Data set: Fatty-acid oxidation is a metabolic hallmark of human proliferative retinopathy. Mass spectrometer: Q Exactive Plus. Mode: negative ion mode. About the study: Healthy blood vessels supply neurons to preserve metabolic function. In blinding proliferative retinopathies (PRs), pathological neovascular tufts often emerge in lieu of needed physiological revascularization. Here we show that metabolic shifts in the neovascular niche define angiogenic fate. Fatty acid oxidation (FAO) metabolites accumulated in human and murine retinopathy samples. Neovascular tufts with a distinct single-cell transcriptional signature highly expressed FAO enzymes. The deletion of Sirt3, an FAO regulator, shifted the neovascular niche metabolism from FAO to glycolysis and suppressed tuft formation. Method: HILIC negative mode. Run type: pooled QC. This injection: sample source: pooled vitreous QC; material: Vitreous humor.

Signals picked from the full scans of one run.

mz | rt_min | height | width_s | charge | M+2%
175.036 | 15.07 | 2.6e5 | 12 | - | -
172.951 | 15.07 | 2.9e5 | 9 | - | -
105.019 | 15.10 | 7.5e5 | 1 | - | -
108.996 | 15.12 | 6.2e5 | 4 | - | -
105.019 | 15.12 | 7.8e5 | 3 | - | -
141.017 | 15.13 | 1.9e6 | 5 | - | -
172.951 | 15.13 | 2.7e5 | 14 | - | -
138.020 | 15.15 | 2.2e5 | 22 | - | -
155.002 | 15.15 | 1.4e6 | 9 | - | -
105.019 | 15.19 | 7.3e5 | 2 | - | -
172.951 | 15.19 | 3.2e5 | 12 | - | -
105.019 | 15.21 | 7.0e5 | 7 | - | -
141.017 | 15.22 | 1.9e6 | 7 | - | -
175.036 | 15.25 | 2.6e5 | 11 | - | -
76.970 | 15.25 | 1.3e6 | 2 | - | -
172.952 | 15.26 | 2.7e5 | 3 | - | -
76.970 | 15.29 | 1.5e6 | 2 | - | -
141.017 | 15.34 | 1.9e6 | 5 | - | -
76.970 | 15.34 | 1.9e6 | 2 | - | -
175.035 | 15.34 | 3.0e5 | 7 | - | -
172.952 | 15.34 | 2.3e5 | 2 | - | -
172.950 | 15.35 | 2.6e5 | 8 | - | -
76.970 | 15.36 | 1.7e6 | 1 | - | -
212.062 | 15.40 | 1.7e5 | 6 | - | -
214.079 | 15.41 | 2.0e5 | 7 | - | -
172.952 | 15.42 | 2.0e5 | 1 | - | -
141.017 | 15.43 | 2.0e6 | 3 | - | -
123.012 | 15.44 | 7.3e5 | 6 | - | -
214.082 | 15.44 | 2.5e5 | 10 | - | -
212.084 | 15.44 | 3.5e5 | 14 | - | -
168.963 | 15.45 | 1.6e6 | 17 | - | -
123.012 | 15.46 | 8.0e5 | 2 | - | -
105.019 | 15.48 | 4.8e5 | 2 | - | -
175.035 | 15.49 | 3.2e5 | 5 | - | -
141.017 | 15.49 | 1.9e6 | 5 | - | -
175.036 | 15.52 | 2.8e5 | 5 | - | -
175.037 | 15.52 | 2.7e5 | 2 | - | -
90.986 | 15.54 | 1.4e6 | 9 | - | -
119.017 | 15.54 | 9.8e5 | 26 | - | -
212.067 | 15.55 | 5.8e5 | 16 | - | -
177.040 | 15.55 | 1.4e6 | 103 | - | -
110.993 | 15.55 | 2.6e5 | 12 | - | -
175.036 | 15.56 | 2.7e5 | 3 | - | -
172.966 | 15.57 | 2.1e5 | 13 | - | -
212.089 | 15.58 | 2.3e5 | 15 | - | -
90.986 | 15.59 | 1.5e6 | 2 | - | -
89.025 | 15.61 | 1.8e6 | 2 | - | -
90.986 | 15.62 | 1.7e6 | 2 | - | -
175.036 | 15.62 | 3.8e5 | 6 | - | -
95.980 | 15.64 | 3.7e5 | 27 | - | -
89.025 | 15.64 | 1.9e6 | 2 | - | -
90.986 | 15.64 | 1.7e6 | 1 | - | -
172.951 | 15.64 | 1.8e5 | 10 | - | -
141.001 | 15.65 | 1.6e5 | 7 | - | -
90.986 | 15.66 | 1.8e6 | 2 | - | -
90.986 | 15.69 | 1.9e6 | 1 | - | -
212.089 | 15.69 | 2.1e5 | 4 | - | -
110.993 | 15.71 | 3.8e5 | 7 | - | -
141.017 | 15.71 | 1.5e6 | 1 | - | -
119.017 | 15.72 | 1.0e6 | 11 | - | -
212.062 | 15.72 | 2.5e5 | 12 | - | -
172.965 | 15.74 | 1.8e5 | 12 | - | -
175.037 | 15.74 | 2.7e5 | 4 | - | -
115.040 | 15.74 | 1.7e5 | 28 | - | -
109.996 | 15.75 | 5.9e5 | 20 | - | -
141.017 | 15.75 | 1.9e6 | 2 | - | -
110.993 | 15.75 | 4.1e5 | 8 | - | -
172.950 | 15.75 | 1.8e5 | 4 | - | -
130.944 | 15.76 | 2.3e5 | 14 | - | -
172.951 | 15.76 | 2.1e5 | 3 | - | -
77.970 | 15.77 | 2.4e5 | 22 | - | -
141.017 | 15.78 | 1.9e6 | 2 | - | -
127.001 | 15.78 | 1.8e5 | 23 | - | -
175.036 | 15.78 | 3.2e5 | 14 | - | -
100.934 | 15.80 | 5.5e5 | 19 | - | -
141.017 | 15.81 | 1.9e6 | 3 | - | -
119.017 | 15.82 | 9.9e5 | 1 | 1 | -
172.966 | 15.83 | 1.9e5 | 10 | - | -
119.017 | 15.83 | 9.9e5 | 3 | 1 | -
212.089 | 15.84 | 2.8e5 | 12 | - | -
175.036 | 15.86 | 3.2e5 | 11 | - | -
119.017 | 15.88 | 1.0e6 | 2 | - | -
175.053 | 15.88 | 2.1e5 | 7 | - | -
100.934 | 15.89 | 5.5e5 | 3 | - | -
78.967 | 15.90 | 1.9e5 | 6 | - | -
130.944 | 15.92 | 2.6e5 | 7 | - | -
141.017 | 15.93 | 1.9e6 | 2 | - | -
89.024 | 15.94 | 1.9e6 | 1 | - | -
109.996 | 15.97 | 7.2e5 | 12 | - | -
